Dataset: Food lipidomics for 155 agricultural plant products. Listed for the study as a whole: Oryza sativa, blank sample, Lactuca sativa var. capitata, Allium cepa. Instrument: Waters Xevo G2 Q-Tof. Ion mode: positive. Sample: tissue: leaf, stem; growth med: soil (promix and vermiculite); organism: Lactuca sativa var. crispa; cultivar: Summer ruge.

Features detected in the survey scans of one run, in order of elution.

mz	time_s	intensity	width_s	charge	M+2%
816.532	152	7.0e2	6	-	-
495.404	152	6.3e2	4	-	-
770.466	152	4.9e2	9	-	-
794.502	152	4.8e2	6	-	-
617.421	153	1.1e3	9	-	-
149.932	153	8.7e2	27	-	-
752.442	153	7.7e2	9	-	-
167.108	153	6.4e2	9	-	-
842.529	153	4.6e2	6	-	-
629.471	153	4.0e2	6	-	-
728.497	153	3.8e2	8	-	-
149.026	153	3.5e2	14	-	-
618.419	154	1.4e3	10	-	-
775.489	154	5.6e2	7	-	-
645.467	154	5.4e2	8	-	-
371.099	154	3.9e2	14	-	-
776.503	154	3.4e2	9	-	-
872.532	154	3.3e2	7	-	-
826.543	155	1.1e3	7	-	-
415.299	155	1.1e3	4	-	-
582.405	155	5.2e2	9	-	-
645.428	155	4.4e2	7	-	-
691.510	155	3.8e2	9	-	-
658.408	155	3.5e2	7	-	-
1078.228	156	1.3e3	5	-	-
789.512	156	9.9e2	5	-	-
800.489	156	9.5e2	4	-	-
619.439	156	6.9e2	8	-	-
586.430	156	5.8e2	16	-	-
759.477	156	4.6e2	8	-	-
827.514	158	4.8e2	8	-	-
758.490	159	6.8e2	6	-	-
714.503	159	6.3e2	12	-	-
190.959	160	7.9e2	13	-	-
725.430	160	4.5e2	9	-	-
228.195	162	1.4e3	5	-	-
771.477	162	1.4e3	7	1	-
970.606	162	1.2e3	7	1	-
796.507	162	9.1e2	5	1	-
735.483	162	5.3e2	4	-	-
188.961	162	5.2e2	12	-	-
702.453	162	4.5e2	9	-	-
491.345	163	1.1e3	14	-	-
750.488	163	1.0e3	7	-	-
659.476	163	7.1e2	4	-	-
492.356	163	5.6e2	10	-	-
301.209	163	3.6e2	13	-	-
754.471	165	1.2e3	6	1	-
822.514	165	7.0e2	19	-	-
831.565	165	4.1e2	5	-	-
975.571	165	4.1e2	13	-	-
802.509	166	1.3e3	6	-	-
765.509	168	8.8e2	8	-	-
784.481	168	4.9e2	5	1	-
363.271	168	3.6e2	7	-	-
1072.879	169	6.8e2	5	-	-
312.240	169	4.4e2	3	-	-
712.486	170	3.2e2	10	-	-
228.197	171	1.2e3	4	-	-
585.419	171	1.1e3	11	-	-
1072.904	171	9.6e2	3	-	-
611.475	171	4.6e2	4	-	-
734.484	171	5.2e2	8	-	-
822.557	172	1.1e3	14	1	-
221.155	172	6.6e2	6	-	-
349.256	172	6.4e2	7	-	-
764.514	172	5.9e2	3	-	-
772.511	172	5.8e2	5	-	-
754.470	172	4.9e2	3	-	-
139.040	172	4.3e2	2	-	-
812.516	172	4.1e2	3	-	-
183.145	172	3.9e2	3	-	-
567.423	173	1.5e3	5	-	-
822.537	173	1.3e3	14	1	-
181.122	173	9.2e2	6	-	-
520.356	173	7.8e2	3	1	-
147.932	173	6.2e2	21	-	-
432.790	173	5.6e2	6	-	-
149.020	173	4.9e2	14	-	-
454.308	173	4.1e2	8	-	-
350.261	174	6.4e2	7	-	-
882.590	174	4.9e2	8	-	-
420.774	174	4.7e2	4	-	-
712.497	174	4.6e2	3	-	-
184.073	174	4.5e2	7	-	-
840.556	174	3.5e2	10	-	-
617.418	174	3.2e2	6	-	-
412.774	174	9.5e2	3	-	-
434.298	174	7.3e2	6	-	-
1066.558	175	1.2e3	5	3	-
151.119	175	6.7e2	6	-	-
856.564	175	5.2e2	6	-	-
613.447	175	4.5e2	5	-	-
1066.233	175	1.4e3	3	3	-
970.614	175	8.6e2	8	1	-
747.501	175	4.8e2	5	-	-
629.463	175	4.1e2	6	-	-
857.585	175	4.0e2	7	-	-
865.597	175	3.9e2	14	-	-
359.319	176	1.2e3	4	-	-
413.283	176	4.2e2	4	-	-
816.512	176	3.9e2	13	-	-
755.512	177	8.5e2	5	-	-
775.502	177	8.4e2	7	-	-
379.272	177	8.3e2	4	-	-
188.956	177	7.2e2	5	-	-
834.554	177	5.1e2	4	-	-
706.498	177	4.6e2	5	1	-
810.541	177	4.6e2	7	-	-
798.520	177	3.6e2	5	-	-
169.129	177	3.3e2	7	-	-
847.575	178	7.6e2	2	-	-
816.549	178	7.1e2	3	-	-
902.614	178	7.1e2	6	-	-
884.600	178	5.9e2	10	1	-
780.552	178	5.9e2	5	-	-
664.457	178	5.7e2	6	-	-
465.359	178	3.3e2	3	-	-
831.530	178	3.2e2	8	-	-
379.264	179	9.6e2	5	-	-
844.575	179	9.0e2	5	-	-
341.300	179	6.8e2	3	-	-
381.341	179	4.6e2	4	-	-
610.464	179	4.6e2	6	-	-
799.503	179	4.2e2	3	-	-
756.495	179	3.7e2	3	-	-
812.547	179	1.4e3	4	-	-
323.331	179	8.6e2	4	-	-
779.526	179	8.3e2	7	-	-
803.532	179	4.5e2	10	-	-
207.157	179	4.0e2	4	-	-
758.569	179	3.2e2	7	-	-
903.612	180	3.9e2	5	-	-
804.556	180	7.8e2	5	-	-
461.361	180	3.5e2	4	-	-
866.595	181	1.4e3	9	1	-
441.793	181	8.4e2	7	-	-
449.365	181	7.9e2	5	-	-
678.490	181	6.1e2	3	-	-
170.127	181	5.2e2	10	-	-
442.299	182	8.8e2	5	-	-
554.441	182	5.5e2	6	-	-
841.543	182	4.6e2	4	-	-
520.364	182	3.9e2	10	-	-
184.076	182	9.5e2	9	-	-
350.258	182	8.7e2	5	-	-
491.349	182	6.5e2	5	-	-
420.774	183	1.3e3	5	-	-
447.384	183	6.4e2	6	-	-
714.510	183	5.1e2	7	-	-
845.575	183	4.4e2	9	-	-
828.544	183	3.9e2	5	-	-
351.268	184	1.3e3	7	-	-
842.570	184	1.2e3	5	-	-
730.471	184	4.2e2	9	-	-
171.142	184	3.6e2	8	-	-
421.776	186	1.5e3	7	-	-
852.601	186	9.5e2	7	-	-
147.931	186	8.6e2	9	-	-
188.960	186	6.6e2	7	-	-
773.573	186	4.4e2	10	-	-
451.366	186	3.3e2	10	-	-
181.123	187	1.1e3	16	-	-
191.074	187	9.0e2	7	-	-
479.368	187	8.5e2	7	-	-
429.236	187	7.7e2	8	-	-
822.546	187	5.1e2	11	-	-
811.556	187	4.8e2	8	-	-
412.777	187	3.2e2	9	-	-
814.561	188	1.5e3	14	-	-
815.549	188	1.2e3	8	-	-
773.553	188	6.0e2	8	-	-
199.170	188	3.7e2	13	-	-
791.532	189	1.2e3	7	-	-
773.539	189	8.8e2	7	-	-
770.536	189	8.7e2	6	1	-
822.574	189	7.6e2	6	-	-
692.501	189	5.0e2	6	-	-
686.473	189	3.5e2	3	-	-
613.490	189	3.4e2	8	-	-
788.535	190	8.7e2	8	-	-
714.518	190	7.9e2	5	-	-
280.160	190	3.8e2	11	-	-
429.794	190	6.2e2	11	-	-
776.560	190	5.5e2	9	-	-
775.557	190	4.1e2	6	-	-
566.409	190	4.1e2	8	-	-
618.414	190	4.0e2	9	-	-
884.568	190	3.6e2	6	-	-
861.479	191	1.0e3	7	-	-
408.772	191	1.0e3	4	-	-
782.541	191	9.2e2	4	-	-
824.523	191	7.7e2	10	1	-
582.403	191	6.5e2	5	-	-
338.272	191	5.8e2	10	-	-
404.268	191	4.5e2	4	-	-
129.105	191	3.6e2	7	-	-
804.542	192	1.1e3	11	-	-
712.489	192	8.5e2	10	-	-
409.267	192	4.8e2	5	-	-
885.612	192	3.5e2	5	-	-
190.959	193	7.8e2	9	-	-
819.574	193	7.2e2	3	-	-
404.774	193	5.7e2	5	-	-
721.530	193	4.3e2	6	-	-
661.543	194	9.4e2	6	-	-
149.932	194	8.0e2	21	-	-
142.027	194	7.6e2	4	-	-
798.548	195	8.1e2	6	-	-
847.573	195	6.8e2	9	-	-
866.569	195	4.7e2	4	-	-
765.484	195	4.5e2	7	-	-
429.378	195	4.2e2	7	-	-
852.562	195	4.0e2	8	-	-
587.431	195	3.9e2	6	-	-
853.586	195	3.8e2	10	-	-
586.441	196	1.3e3	6	-	-
775.574	196	8.6e2	8	-	-
783.501	196	8.0e2	6	-	-
692.480	196	5.9e2	6	-	-
1009.637	196	4.2e2	7	-	-
169.136	196	4.1e2	15	-	-
171.152	196	4.0e2	10	-	-
597.413	197	1.4e3	5	-	-
791.551	197	1.2e3	4	-	-
147.928	197	5.2e2	10	-	-
789.523	197	4.8e2	18	-	-
760.486	198	1.3e3	4	-	-
447.380	198	7.5e2	11	-	-
783.542	198	5.8e2	9	-	-
792.577	198	3.8e2	7	-	-
794.544	198	3.2e2	14	-	-
720.496	199	1.2e3	6	-	-
714.496	199	8.1e2	12	-	-
690.501	199	7.4e2	15	-	-
817.540	199	7.2e2	16	-	-
607.479	199	5.2e2	5	-	-
828.570	200	1.2e3	11	-	-
409.383	200	1.1e3	6	-	-
606.456	200	8.3e2	9	-	-
836.554	200	6.6e2	9	-	-
170.131	200	4.8e2	10	-	-
770.542	200	3.8e2	5	-	-
772.555	201	1.5e3	14	-	-
821.535	201	1.0e3	6	-	-
688.479	201	9.1e2	4	-	-
772.514	201	8.0e2	6	-	-
800.577	201	6.7e2	11	-	-
823.570	201	6.6e2	3	-	-
587.445	201	6.2e2	14	-	-
339.265	201	5.1e2	15	-	-
822.526	202	8.9e2	7	-	-
968.627	202	6.3e2	8	-	-
807.538	202	5.4e2	9	-	-
778.512	203	9.2e2	7	-	-
790.573	203	8.1e2	11	-	-
322.766	203	6.5e2	9	-	-
758.567	203	6.0e2	27	-	-
690.509	203	6.0e2	8	-	-
713.490	203	4.0e2	11	-	-
734.500	205	8.7e2	7	-	-
788.514	205	7.0e2	7	-	-
799.586	205	6.0e2	11	-	-
443.305	205	4.6e2	11	-	-
826.572	207	1.3e3	15	-	-
969.530	207	6.2e2	8	-	-
392.772	208	1.2e3	9	-	-
149.022	208	1.1e3	12	-	-
135.118	208	1.0e3	11	-	-
411.307	208	8.1e2	8	-	-
794.507	208	4.6e2	15	-	-
851.397	213	1.5e3	6	-	-
335.263	213	1.4e3	12	-	-
812.552	215	1.4e3	12	-	-
804.530	215	7.6e2	18	-	-
844.568	215	4.3e2	11	-	-
415.224	217	9.2e2	8	-	-
492.420	217	3.6e2	11	-	-
391.282	219	1.2e3	23	-	-
149.933	221	6.3e2	15	-	-
424.790	223	1.4e3	15	-	-
446.371	223	1.1e3	11	-	-
1535.016	223	5.8e2	15	-	-
1524.068	228	1.5e3	11	-	-
1458.002	230	1.4e3	20	-	-
1434.014	230	9.4e2	11	-	-
551.414	230	6.9e2	19	-	-
1501.008	232	1.0e3	17	-	-
1493.013	234	1.4e3	17	-	-
848.592	234	1.1e3	15	-	-
1513.075	234	1.1e3	17	-	-
809.559	234	1.1e3	17	-	-
404.777	236	1.4e3	17	-	-
1529.105	236	8.5e2	20	-	-
750.539	239	1.1e3	24	-	-
1531.093	241	1.4e3	15	-	-
1520.100	241	7.9e2	13	-	-
334.766	243	3.9e2	11	-	-
413.799	245	1.5e3	9	-	-
188.957	245	4.9e2	20	-	-
426.807	245	4.2e2	15	-	-
827.595	245	3.3e2	15	-	-
904.574	247	9.9e2	11	-	-
903.565	247	9.2e2	32	-	-
826.574	247	6.4e2	17	-	-
758.122	249	6.2e2	19	-	-
919.558	254	1.1e3	11	-	-
1485.089	256	9.1e2	11	-	-
949.601	256	5.6e2	17	-	-
827.597	258	7.9e2	11	-	-
748.579	258	6.3e2	17	-	-
571.456	260	4.7e2	19	-	-
337.266	262	5.7e2	15	-	-
868.651	262	5.5e2	19	-	-
826.604	264	1.1e3	26	-	-
921.573	264	7.7e2	19	-	-
972.679	267	1.1e3	11	-	-
840.646	267	8.1e2	21	-	-
149.932	267	7.6e2	29	-	-
171.152	267	3.4e2	21	-	-
868.639	271	7.9e2	12	-	-
190.955	273	9.1e2	11	-	-
741.533	273	7.0e2	12	-	-
465.843	273	6.1e2	12	-	-
965.617	273	5.3e2	18	-	-
804.553	273	3.5e2	16	-	-
824.625	275	1.0e3	18	-	-
970.542	275	9.0e2	8	-	-
147.931	275	8.4e2	24	-	-
190.960	275	6.4e2	39	-	-
988.730	275	4.8e2	16	-	-
392.281	275	3.6e2	20	-	-
746.586	277	1.0e3	16	-	-
802.622	277	9.8e2	20	-	-
620.524	277	7.0e2	9	-	-
845.637	277	5.4e2	16	-	-
824.557	277	3.4e2	14	-	-
809.575	278	1.2e3	9	-	-
732.564	280	1.0e3	18	-	-
391.284	280	9.1e2	39	-	-
845.676	280	8.3e2	9	-	-
824.595	280	6.5e2	8	1	-
792.580	280	4.8e2	20	-	-
786.761	280	4.7e2	18	-	-
568.426	282	1.4e3	19	-	-
886.537	282	8.3e2	18	-	-
688.487	282	5.0e2	28	-	-
716.541	282	4.6e2	19	-	-
691.502	282	3.2e2	12	-	-
818.577	283	5.0e2	14	-	-
697.480	283	3.9e2	14	-	-
886.552	285	1.3e3	18	-	-
773.574	285	5.6e2	19	-	-
713.494	285	4.4e2	20	-	-
685.547	286	4.0e2	15	-	-
631.565	288	9.3e2	8	-	-
964.602	288	3.6e2	10	-	-
640.497	290	1.3e3	7	-	-
571.443	290	6.4e2	15	-	-
648.560	290	5.5e2	9	-	-
749.610	290	5.4e2	14	-	-
748.591	290	5.4e2	13	-	-
743.553	290	4.4e2	18	-	-
870.675	290	4.0e2	19	1	-
569.433	293	1.5e3	14	-	-
748.621	293	9.9e2	9	-	-
839.626	293	7.9e2	7	-	-
169.137	293	3.4e2	14	-	-
842.579	294	1.4e3	12	-	-
747.604	294	1.2e3	8	-	-
628.591	294	4.5e2	11	-	-
677.566	294	4.5e2	9	-	-
167.034	294	3.5e2	17	-	-
896.677	296	1.4e3	12	-	-
170.131	296	7.5e2	27	-	-
977.634	296	6.8e2	8	-	-
448.833	296	6.8e2	6	-	-
949.606	296	5.9e2	7	-	-
597.466	296	3.7e2	13	-	-
1007.630	296	3.6e2	5	-	-
890.543	297	1.5e3	7	-	-
660.560	297	1.1e3	6	-	-
887.564	297	1.1e3	5	-	-
662.570	297	9.4e2	8	-	-
801.607	298	6.8e2	12	-	-
171.149	298	6.7e2	11	-	-
691.506	298	6.0e2	4	-	-
550.483	298	5.2e2	5	-	-
791.617	298	4.8e2	11	-	-
998.742	299	6.0e2	7	-	-
710.466	299	5.8e2	5	-	-
769.574	299	4.6e2	3	-	-
463.416	300	1.0e3	4	-	-
668.562	300	6.4e2	9	-	-
925.543	300	3.6e2	5	-	-
808.581	300	3.6e2	9	-	-
668.618	301	1.4e3	9	-	-
791.627	301	7.4e2	7	-	-
712.500	301	6.0e2	9	-	-
827.641	301	4.9e2	7	-	-
